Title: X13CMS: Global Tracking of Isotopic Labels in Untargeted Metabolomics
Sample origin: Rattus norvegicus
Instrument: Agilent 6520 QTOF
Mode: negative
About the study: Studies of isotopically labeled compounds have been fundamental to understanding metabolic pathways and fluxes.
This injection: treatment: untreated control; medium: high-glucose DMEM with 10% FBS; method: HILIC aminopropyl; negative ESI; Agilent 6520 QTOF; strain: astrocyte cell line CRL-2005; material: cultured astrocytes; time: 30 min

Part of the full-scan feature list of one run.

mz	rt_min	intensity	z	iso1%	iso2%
274.059	32.71	2.5e3	-	-	-
117.003	32.73	4.2e3	-	-	-
193.050	32.73	3.6e3	-	-	-
90.971	32.74	2.8e3	-	-	-
56.997	32.77	6.6e3	-	-	-
100.986	32.79	4.9e3	-	-	-
61.989	32.80	1.0e4	-	-	-
96.977	32.85	6.2e3	-	-	-
216.015	32.87	2.4e3	-	-	-
214.027	32.88	8.0e3	-	-	-
169.985	32.88	2.3e3	-	-	-
186.025	32.91	2.9e3	-	-	-
208.019	32.91	2.6e3	-	-	-
323.042	32.93	8.3e3	-	-	-
339.019	32.93	4.7e3	-	-	-
456.076	32.95	3.0e3	-	-	-
472.060	32.95	2.4e3	-	-	-
486.069	32.98	5.6e3	-	-	-
508.047	32.98	2.6e3	-	-	-
470.091	32.99	6.6e3	-	-	-
464.082	32.99	5.4e3	-	-	-
492.073	32.99	2.9e3	-	-	-
115.003	33.01	5.4e3	-	-	-
508.052	33.01	2.7e3	-	-	-
462.119	33.05	2.4e3	-	-	-
129.038	33.07	4.1e3	-	-	-
339.030	33.07	3.0e3	-	-	-
354.033	33.07	2.4e3	-	-	-
484.104	33.09	8.1e3	1	30	-
293.098	33.09	4.1e3	-	-	-
500.078	33.10	8.6e3	-	-	-
478.095	33.10	4.7e3	-	-	-
244.014	33.12	1.1e4	-	-	-
506.088	33.15	4.6e3	-	-	-
338.059	33.15	4.0e3	-	-	-
359.042	33.15	2.4e3	-	-	-
522.061	33.16	4.2e3	-	-	-
229.043	33.16	3.7e3	-	-	-
230.031	33.20	2.3e3	-	-	-
184.001	33.26	6.4e3	-	-	-
186.024	33.29	2.7e3	-	-	-
208.019	33.34	3.1e3	-	-	-
831.129	33.35	4.5e3	1	34	-
809.148	33.37	7.6e3	1	36	12
236.991	33.38	3.6e3	-	-	-
795.133	33.43	2.6e3	-	-	-
684.077	33.45	7.8e3	1	35	-
744.095	33.45	2.6e3	1	39	-
562.031	33.46	5.3e3	1	20	-
132.982	33.59	2.4e3	-	-	-
142.020	33.60	3.2e3	-	-	-
189.002	33.63	2.3e3	-	-	-
152.002	33.65	2.3e3	-	-	-
113.021	33.70	2.3e3	-	-	-
181.007	33.77	3.1e3	-	-	-
286.103	33.85	3.2e3	-	-	-
117.002	33.85	2.4e3	-	-	-
303.129	33.91	3.3e3	-	-	-
90.971	33.95	2.7e3	-	-	-
260.022	33.96	4.9e3	1	18	-
96.978	33.98	4.6e3	-	-	-
288.117	33.98	2.4e3	-	-	-
122.967	34.09	4.2e3	-	-	-
215.031	34.10	2.8e3	-	-	-
61.989	34.23	1.2e4	-	-	-
281.247	34.26	2.5e3	-	-	-
195.049	34.31	2.8e3	-	-	-
145.097	34.32	3.5e3	-	-	-
60.994	34.34	6.8e3	-	-	-
144.976	34.34	5.6e3	-	-	-
135.031	34.35	2.3e3	-	-	-
278.045	34.37	1.2e4	-	-	-
180.951	34.37	8.2e3	-	-	-
245.061	34.37	5.7e3	1	29	-
142.996	34.37	3.3e3	-	-	-
167.035	34.37	2.7e3	-	-	-
280.036	34.38	8.6e3	-	-	-
122.982	34.38	5.4e3	-	-	-
427.123	34.38	5.1e3	-	-	-
95.971	34.38	4.7e3	-	-	-
266.040	34.38	4.5e3	-	-	-
274.103	34.38	4.0e3	-	-	-
483.091	34.38	3.4e3	-	-	-
644.173	34.38	3.1e3	1	28	-
118.952	34.38	2.8e3	-	-	-
425.143	34.40	7.2e3	1	15	-
228.063	34.40	6.2e3	1	20	-
178.970	34.40	5.0e3	-	-	-
548.187	34.40	4.9e3	1	20	-
118.049	34.40	4.9e3	-	-	-
449.104	34.40	4.4e3	-	-	-
461.109	34.41	8.6e3	1	20	-
365.123	34.41	3.4e3	-	-	-
143.031	34.49	2.9e3	-	-	-
304.116	34.49	2.5e3	-	-	-
120.016	34.52	2.3e3	-	-	-
154.061	34.54	3.7e3	-	-	-
217.010	34.70	2.4e3	-	-	-
181.007	34.74	3.1e3	-	-	-
192.069	34.79	2.3e3	-	-	-
